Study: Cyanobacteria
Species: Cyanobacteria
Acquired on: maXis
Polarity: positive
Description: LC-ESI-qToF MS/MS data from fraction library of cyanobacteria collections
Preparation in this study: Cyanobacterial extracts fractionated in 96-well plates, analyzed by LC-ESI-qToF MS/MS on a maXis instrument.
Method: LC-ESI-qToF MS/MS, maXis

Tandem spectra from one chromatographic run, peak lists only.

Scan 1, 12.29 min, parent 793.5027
| m/z | rel. int. |
|---|---|
| 450.408 | 9 |
| 452.428 | 12 |
| 469.275 | 10 |
| 497.309 | 6 |
| 725.515 | 100 |
| 726.520 | 39 |
| 727.524 | 15 |
| 790.419 | 6 |
| 790.464 | 11 |
| 791.466 | 11 |

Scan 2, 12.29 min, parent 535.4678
| m/z | rel. int. |
|---|---|
| 109.105 | 9 |
| 240.243 | 10 |
| 265.974 | 11 |
| 280.264 | 10 |
| 284.301 | 11 |
| 532.349 | 9 |
| 532.386 | 10 |
| 532.540 | 13 |
| 533.362 | 15 |
| 535.471 | 100 |

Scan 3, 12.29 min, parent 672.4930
| m/z | rel. int. |
|---|---|
| 372.365 | 30 |
| 374.376 | 14 |
| 400.393 | 100 |
| 401.391 | 42 |
| 402.409 | 45 |
| 412.392 | 16 |
| 669.466 | 18 |
| 669.609 | 16 |
| 670.480 | 67 |
| 672.492 | 79 |

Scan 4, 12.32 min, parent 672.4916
| m/z | rel. int. |
|---|---|
| 372.363 | 14 |
| 374.381 | 20 |
| 398.371 | 15 |
| 400.395 | 100 |
| 401.399 | 19 |
| 402.406 | 66 |
| 403.408 | 15 |
| 669.464 | 28 |
| 670.484 | 81 |
| 672.494 | 62 |

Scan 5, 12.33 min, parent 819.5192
| m/z | rel. int. |
|---|---|
| 469.275 | 16 |
| 523.320 | 4 |
| 751.532 | 100 |
| 752.533 | 58 |
| 753.539 | 10 |
| 815.507 | 4 |
| 816.508 | 5 |
| 817.515 | 9 |
| 817.637 | 7 |
| 819.524 | 8 |

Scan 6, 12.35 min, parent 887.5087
| m/z | rel. int. |
|---|---|
| 353.259 | 5 |
| 495.290 | 6 |
| 497.305 | 6 |
| 523.324 | 12 |
| 751.532 | 100 |
| 752.536 | 57 |
| 753.539 | 15 |
| 883.536 | 6 |
| 885.522 | 9 |
| 885.676 | 7 |

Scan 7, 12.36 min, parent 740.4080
| m/z | rel. int. |
|---|---|
| 398.377 | 53 |
| 400.393 | 100 |
| 401.399 | 43 |
| 402.409 | 27 |
| 426.408 | 21 |
| 736.483 | 19 |
| 737.480 | 17 |
| 738.394 | 41 |
| 738.498 | 21 |
| 740.406 | 62 |

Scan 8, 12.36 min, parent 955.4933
| m/z | rel. int. |
|---|---|
| 158.968 | 14 |
| 469.272 | 16 |
| 470.274 | 14 |
| 751.531 | 100 |
| 752.537 | 58 |
| 753.541 | 18 |
| 773.513 | 15 |
| 775.518 | 15 |
| 909.490 | 18 |
| 910.480 | 19 |

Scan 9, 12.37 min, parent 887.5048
| m/z | rel. int. |
|---|---|
| 313.278 | 6 |
| 319.103 | 7 |
| 751.533 | 100 |
| 752.533 | 57 |
| 752.610 | 6 |
| 753.535 | 10 |
| 754.541 | 5 |
| 884.477 | 5 |
| 884.526 | 6 |
| 885.579 | 6 |

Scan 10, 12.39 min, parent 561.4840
| m/z | rel. int. |
|---|---|
| 286.317 | 9 |
| 289.095 | 8 |
| 518.467 | 8 |
| 529.323 | 9 |
| 539.518 | 11 |
| 558.562 | 15 |
| 559.398 | 8 |
| 559.496 | 11 |
| 559.558 | 18 |
| 561.486 | 100 |

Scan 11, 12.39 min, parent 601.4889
| m/z | rel. int. |
|---|---|
| 183.024 | 9 |
| 268.306 | 8 |
| 345.253 | 12 |
| 346.249 | 8 |
| 373.280 | 44 |
| 374.286 | 13 |
| 515.363 | 10 |
| 599.170 | 10 |
| 599.335 | 9 |
| 601.494 | 100 |

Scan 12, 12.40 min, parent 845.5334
| m/z | rel. int. |
|---|---|
| 285.240 | 10 |
| 495.286 | 10 |
| 523.320 | 19 |
| 777.549 | 100 |
| 778.547 | 56 |
| 779.550 | 12 |
| 779.619 | 9 |
| 842.516 | 10 |
| 843.508 | 9 |
| 843.579 | 11 |

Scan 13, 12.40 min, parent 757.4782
| m/z | rel. int. |
|---|---|
| 452.426 | 39 |
| 453.423 | 21 |
| 712.381 | 61 |
| 713.381 | 43 |
| 753.539 | 100 |
| 754.460 | 51 |
| 754.530 | 72 |
| 755.454 | 42 |
| 755.536 | 38 |
| 757.480 | 65 |

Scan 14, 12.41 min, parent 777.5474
| m/z | rel. int. |
|---|---|
| 469.275 | 3 |
| 495.294 | 4 |
| 496.293 | 1 |
| 523.325 | 4 |
| 524.326 | 1 |
| 549.342 | 1 |
| 774.390 | 2 |
| 774.484 | 3 |
| 775.495 | 2 |
| 777.551 | 100 |

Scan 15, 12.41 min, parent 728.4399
| m/z | rel. int. |
|---|---|
| 389.399 | 8 |
| 424.392 | 27 |
| 425.398 | 9 |
| 426.409 | 100 |
| 427.413 | 25 |
| 428.420 | 16 |
| 725.519 | 11 |
| 726.436 | 18 |
| 726.507 | 10 |
| 728.445 | 56 |

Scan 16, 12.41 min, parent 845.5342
| m/z | rel. int. |
|---|---|
| 469.272 | 8 |
| 523.320 | 7 |
| 777.549 | 100 |
| 778.551 | 38 |
| 779.557 | 13 |
| 843.512 | 8 |
| 843.533 | 7 |
| 843.581 | 7 |
| 843.675 | 6 |
| 845.534 | 8 |

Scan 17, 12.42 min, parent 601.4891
| m/z | rel. int. |
|---|---|
| 264.273 | 17 |
| 346.252 | 24 |
| 373.282 | 82 |
| 374.289 | 33 |
| 494.259 | 16 |
| 536.508 | 42 |
| 591.495 | 17 |
| 598.399 | 33 |
| 599.347 | 23 |
| 601.487 | 100 |

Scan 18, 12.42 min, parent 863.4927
| m/z | rel. int. |
|---|---|
| 583.250 | 27 |
| 585.256 | 13 |
| 607.253 | 16 |
| 859.531 | 21 |
| 860.455 | 13 |
| 860.546 | 20 |
| 861.461 | 20 |
| 861.527 | 21 |
| 861.674 | 42 |
| 863.492 | 100 |

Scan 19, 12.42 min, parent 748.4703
| m/z | rel. int. |
|---|---|
| 400.393 | 9 |
| 402.406 | 6 |
| 442.404 | 7 |
| 495.291 | 6 |
| 709.381 | 100 |
| 710.384 | 41 |
| 711.380 | 40 |
| 712.382 | 13 |
| 745.450 | 6 |
| 746.461 | 9 |

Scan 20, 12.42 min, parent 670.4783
| m/z | rel. int. |
|---|---|
| 283.272 | 13 |
| 400.395 | 100 |
| 401.401 | 41 |
| 402.408 | 31 |
| 403.411 | 13 |
| 412.391 | 16 |
| 667.458 | 14 |
| 668.466 | 31 |
| 668.615 | 15 |
| 670.476 | 70 |

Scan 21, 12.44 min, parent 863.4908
| m/z | rel. int. |
|---|---|
| 325.205 | 15 |
| 583.251 | 46 |
| 607.267 | 37 |
| 609.283 | 28 |
| 792.592 | 27 |
| 859.538 | 20 |
| 860.535 | 21 |
| 861.543 | 16 |
| 861.654 | 56 |
| 863.489 | 100 |

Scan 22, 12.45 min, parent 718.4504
| m/z | rel. int. |
|---|---|
| 372.357 | 27 |
| 374.377 | 100 |
| 375.380 | 29 |
| 412.390 | 52 |
| 414.406 | 70 |
| 415.407 | 26 |
| 416.421 | 28 |
| 452.422 | 24 |
| 714.404 | 43 |
| 716.413 | 44 |

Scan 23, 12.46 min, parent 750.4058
| m/z | rel. int. |
|---|---|
| 709.382 | 100 |
| 710.384 | 45 |
| 711.380 | 42 |
| 712.383 | 17 |
| 713.381 | 3 |
| 746.443 | 3 |
| 748.471 | 7 |
| 750.404 | 4 |

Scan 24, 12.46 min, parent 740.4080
| m/z | rel. int. |
|---|---|
| 398.376 | 32 |
| 400.392 | 100 |
| 401.394 | 38 |
| 402.406 | 50 |
| 426.409 | 34 |
| 427.407 | 23 |
| 736.486 | 27 |
| 738.401 | 38 |
| 738.467 | 22 |
| 740.406 | 63 |

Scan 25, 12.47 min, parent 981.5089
| m/z | rel. int. |
|---|---|
| 158.964 | 21 |
| 226.950 | 16 |
| 497.311 | 22 |
| 538.301 | 16 |
| 777.548 | 100 |
| 778.556 | 61 |
| 779.558 | 21 |
| 799.530 | 16 |
| 935.502 | 33 |
| 936.502 | 23 |

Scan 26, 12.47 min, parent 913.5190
| m/z | rel. int. |
|---|---|
| 315.191 | 3 |
| 497.309 | 5 |
| 498.315 | 4 |
| 777.547 | 100 |
| 777.649 | 3 |
| 778.551 | 35 |
| 779.552 | 12 |
| 909.631 | 3 |
| 910.614 | 6 |
| 911.589 | 6 |

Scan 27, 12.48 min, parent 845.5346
| m/z | rel. int. |
|---|---|
| 497.309 | 14 |
| 498.313 | 4 |
| 521.310 | 7 |
| 777.546 | 100 |
| 778.550 | 39 |
| 779.554 | 15 |
| 799.524 | 3 |
| 845.537 | 3 |

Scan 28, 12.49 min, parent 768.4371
| m/z | rel. int. |
|---|---|
| 313.272 | 31 |
| 424.392 | 36 |
| 426.408 | 100 |
| 427.408 | 31 |
| 428.425 | 34 |
| 429.428 | 19 |
| 575.498 | 21 |
| 765.417 | 22 |
| 766.425 | 71 |
| 768.438 | 89 |

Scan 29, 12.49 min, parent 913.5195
| m/z | rel. int. |
|---|---|
| 497.313 | 9 |
| 521.302 | 11 |
| 522.300 | 9 |
| 777.547 | 100 |
| 778.550 | 58 |
| 779.556 | 15 |
| 780.554 | 4 |
| 909.641 | 5 |
| 911.630 | 5 |
| 911.684 | 4 |

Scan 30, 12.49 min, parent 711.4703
| m/z | rel. int. |
|---|---|
| 372.363 | 14 |
| 374.378 | 32 |
| 400.393 | 31 |
| 401.394 | 20 |
| 402.407 | 35 |
| 403.414 | 18 |
| 707.463 | 30 |
| 708.464 | 100 |
| 709.467 | 74 |
| 711.474 | 49 |

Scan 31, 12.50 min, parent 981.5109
| m/z | rel. int. |
|---|---|
| 226.950 | 13 |
| 537.306 | 26 |
| 538.308 | 17 |
| 561.300 | 22 |
| 657.404 | 11 |
| 777.548 | 100 |
| 778.548 | 54 |
| 779.558 | 13 |
| 799.534 | 24 |
| 935.508 | 21 |

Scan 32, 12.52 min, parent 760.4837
| m/z | rel. int. |
|---|---|
| 424.390 | 36 |
| 426.408 | 65 |
| 427.414 | 35 |
| 452.422 | 100 |
| 453.428 | 27 |
| 454.436 | 54 |
| 756.470 | 32 |
| 757.456 | 51 |
| 758.492 | 72 |
| 760.477 | 73 |
